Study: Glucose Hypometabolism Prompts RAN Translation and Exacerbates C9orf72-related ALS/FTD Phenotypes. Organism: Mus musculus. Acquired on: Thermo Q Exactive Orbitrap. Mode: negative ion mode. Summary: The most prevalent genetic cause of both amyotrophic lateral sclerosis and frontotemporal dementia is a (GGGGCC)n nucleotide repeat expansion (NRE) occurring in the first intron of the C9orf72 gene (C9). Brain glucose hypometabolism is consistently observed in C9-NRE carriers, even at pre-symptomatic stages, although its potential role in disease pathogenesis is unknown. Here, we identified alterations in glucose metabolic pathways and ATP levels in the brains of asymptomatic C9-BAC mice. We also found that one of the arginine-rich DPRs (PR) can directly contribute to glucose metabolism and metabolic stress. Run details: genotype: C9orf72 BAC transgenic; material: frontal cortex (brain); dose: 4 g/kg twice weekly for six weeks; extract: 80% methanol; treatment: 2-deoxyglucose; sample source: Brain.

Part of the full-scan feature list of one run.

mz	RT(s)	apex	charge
161.057	637	3.8e4	-
218.006	637	3.2e4	-
242.034	637	3.1e4	-
202.072	637	3.1e4	-
142.014	637	2.7e4	-
442.962	637	2.5e4	-
353.073	638	2.2e5	-
401.057	638	1.7e5	-
367.105	638	1.4e5	-
359.120	638	1.4e5	-
353.021	638	1.3e5	-
242.052	638	1.1e5	-
360.011	638	1.1e5	-
133.014	638	7.8e4	-
144.006	638	5.7e4	-
365.036	638	5.5e4	-
563.183	638	5.2e4	-
169.098	638	4.7e4	-
339.093	638	4.7e4	-
404.997	638	4.4e4	-
171.077	638	4.3e4	-
370.099	638	4.3e4	-
523.155	638	4.0e4	-
366.109	638	3.8e4	-
132.982	638	3.8e4	-
417.126	638	3.8e4	-
226.097	638	3.6e4	-
438.985	638	3.5e4	-
406.076	640	3.6e5	1
123.902	640	2.9e5	-
379.069	640	1.1e5	-
174.992	640	8.9e4	-
327.020	640	7.1e4	-
225.017	640	5.8e4	-
388.065	640	5.7e4	-
166.054	640	4.4e4	-
190.051	640	4.0e4	-
327.057	640	3.2e4	-
378.073	640	3.0e4	-
256.236	640	2.9e4	-
440.155	641	2.4e5	1
339.063	641	2.2e5	-
394.112	641	2.0e5	-
161.045	641	1.9e5	-
296.052	641	1.2e5	-
341.109	641	1.1e5	-
125.900	641	9.0e4	-
877.157	641	7.4e4	1
387.078	641	5.0e4	-
377.002	641	4.0e4	-
119.025	641	3.8e4	-
429.104	642	2.5e5	-
361.045	642	9.6e4	-
451.087	642	8.2e4	-
309.083	642	6.6e4	-
201.077	642	5.4e4	-
211.001	642	5.2e4	-
356.104	642	5.2e4	-
250.145	642	4.6e4	-
383.100	642	4.4e4	-
128.040	642	2.7e4	-
215.046	643	4.7e4	-
89.002	643	4.0e4	-
465.991	643	3.9e4	-
353.090	643	3.5e4	-
148.062	643	2.8e4	-
388.014	644	3.4e5	-
125.900	644	7.1e4	-
175.061	644	3.6e4	-
115.015	644	3.5e4	-
199.170	644	3.4e4	-
139.051	644	3.0e4	-
395.012	644	2.9e4	-
421.158	644	2.8e4	-
296.062	646	3.4e5	1
231.098	646	2.6e5	1
698.078	646	2.4e5	1
272.007	646	2.0e5	-
217.030	646	1.3e5	-
275.054	646	1.0e5	-
321.130	646	8.6e4	-
576.031	646	8.5e4	-
556.165	646	8.5e4	-
274.004	646	7.0e4	-
216.135	646	4.2e4	-
175.013	646	4.0e4	-
344.075	646	3.3e4	-
155.009	646	3.2e4	-
286.912	647	3.6e5	-
454.171	647	2.4e5	1
278.052	647	1.8e5	-
288.909	647	1.5e5	-
269.014	647	1.1e5	-
346.991	647	9.8e4	-
292.085	647	9.7e4	-
232.925	647	9.6e4	-
182.013	647	7.1e4	-
365.002	647	6.8e4	-
364.985	647	6.7e4	-
375.070	647	6.2e4	-
332.059	647	5.9e4	-
278.999	647	5.8e4	-
197.808	647	5.7e4	-
105.032	647	5.6e4	-
287.912	647	5.3e4	-
318.022	647	4.7e4	-
89.047	647	4.3e4	-
431.142	647	3.9e4	-
179.045	647	3.8e4	-
521.128	647	3.5e4	-
173.057	647	3.0e4	-
170.833	648	3.7e5	-
226.985	648	3.6e5	-
226.987	648	3.2e5	-
92.928	648	2.7e5	-
131.083	648	2.7e5	-
140.012	648	2.7e5	-
72.009	648	1.8e5	-
212.928	648	1.3e5	-
181.039	648	1.1e5	-
142.009	648	9.1e4	-
181.966	648	8.2e4	-
278.069	648	7.4e4	-
226.978	648	7.3e4	-
123.009	648	6.4e4	-
539.138	648	6.1e4	-
299.103	648	5.7e4	-
303.997	648	5.1e4	-
229.085	648	5.1e4	-
304.048	648	5.0e4	-
248.054	648	3.9e4	-
138.860	648	3.9e4	-
183.963	648	3.8e4	-
171.077	648	3.7e4	-
180.991	648	3.0e4	-
364.130	649	3.5e5	1
275.092	649	3.0e5	-
210.065	649	3.0e5	-
244.023	649	2.6e5	-
168.836	649	2.4e5	-
217.064	649	2.1e5	-
122.025	649	1.9e5	-
192.033	649	1.6e5	-
161.994	649	1.4e5	-
246.057	649	1.4e5	-
245.007	649	1.2e5	-
250.093	649	1.2e5	-
277.089	649	1.1e5	-
212.062	649	1.1e5	-
228.981	649	1.0e5	-
246.020	649	1.0e5	-
285.986	649	9.0e4	-
127.004	649	8.7e4	-
297.074	649	8.7e4	-
174.829	649	8.6e4	-
479.237	649	7.6e4	-
446.152	649	7.5e4	-
240.112	649	6.6e4	-
130.015	649	5.9e4	-
533.136	649	5.5e4	-
123.045	649	5.4e4	-
163.991	649	5.1e4	-
214.997	649	4.9e4	-
247.004	649	4.5e4	-
239.899	649	4.2e4	-
212.987	649	3.7e4	-
286.069	649	3.6e4	-
113.061	649	3.5e4	-
151.026	649	3.0e4	-
94.990	650	3.4e5	-
134.895	650	2.3e5	-
307.115	650	2.0e5	-
94.925	650	1.9e5	-
96.987	650	1.3e5	-
83.014	650	1.2e5	-
330.919	650	1.0e5	1
259.094	650	1.0e5	-
169.834	650	9.5e4	-
171.066	650	8.5e4	-
167.837	650	8.3e4	-
72.993	650	7.8e4	-
152.996	650	7.5e4	-
104.038	650	7.5e4	-
125.001	650	5.7e4	-
108.902	650	5.6e4	-
171.831	650	4.8e4	-
172.025	650	4.7e4	-
223.997	650	4.7e4	-
189.077	650	4.6e4	-
312.908	650	4.5e4	-
203.056	650	4.0e4	-
242.007	650	3.4e4	-
154.993	650	3.4e4	-
172.001	650	3.0e4	-
146.046	652	3.4e5	-
134.865	652	3.3e5	-
71.014	652	2.1e5	-
148.033	652	1.6e5	-
144.002	652	1.1e5	-
136.892	652	7.7e4	-
